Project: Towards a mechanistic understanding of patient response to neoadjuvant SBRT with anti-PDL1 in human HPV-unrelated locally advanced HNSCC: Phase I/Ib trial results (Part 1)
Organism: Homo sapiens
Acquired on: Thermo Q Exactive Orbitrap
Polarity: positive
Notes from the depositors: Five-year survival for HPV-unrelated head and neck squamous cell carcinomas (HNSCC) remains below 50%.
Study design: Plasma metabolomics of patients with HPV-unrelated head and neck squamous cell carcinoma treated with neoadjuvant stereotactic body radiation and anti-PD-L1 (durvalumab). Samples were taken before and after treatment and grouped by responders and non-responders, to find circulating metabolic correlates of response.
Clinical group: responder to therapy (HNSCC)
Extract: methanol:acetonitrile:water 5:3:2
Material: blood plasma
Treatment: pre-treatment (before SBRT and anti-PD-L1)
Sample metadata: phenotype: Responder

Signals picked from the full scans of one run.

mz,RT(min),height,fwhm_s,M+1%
256.175,1.71,4.1e5,2,-
463.130,1.71,3.7e5,59,42
284.206,1.71,3.3e5,2,-
219.043,1.72,6.6e5,2,-
253.128,1.72,3.4e5,2,-
172.133,1.72,2.8e8,2,10
154.123,1.72,2.3e7,2,9
205.097,1.72,1.5e7,2,12
188.070,1.72,1.3e7,2,10
137.096,1.72,2.2e6,2,8
155.107,1.72,1.2e6,2,10
173.130,1.72,1.0e6,2,-
119.086,1.72,9.8e5,2,-
95.086,1.72,8.5e5,2,-
343.259,1.72,7.4e5,1,-
194.115,1.72,6.5e5,2,-
109.102,1.72,5.4e5,2,-
118.065,1.72,3.9e5,2,-
261.144,1.72,3.9e5,2,-
146.060,1.72,3.6e5,2,-
202.086,1.72,3.3e5,2,-
179.118,1.73,6.1e6,2,10
122.097,1.73,2.7e6,2,8
180.065,1.73,1.9e6,1,-
373.124,1.73,7.8e5,1,14
203.620,1.73,4.2e5,2,24
350.243,1.73,3.7e5,1,-
300.201,1.73,3.3e6,1,13
283.175,1.73,2.0e6,2,10
162.055,1.73,1.8e6,2,9
504.222,1.73,1.0e6,2,23
178.090,1.73,8.0e5,14,-
113.060,1.73,7.7e5,13,8
328.233,1.73,4.0e5,1,-
154.990,1.73,3.6e5,10,-
297.154,1.73,3.1e5,2,-
197.128,1.73,3.0e5,2,-
246.170,1.74,1.1e7,1,12
293.098,1.74,8.6e6,8,12
344.228,1.74,8.2e6,2,15
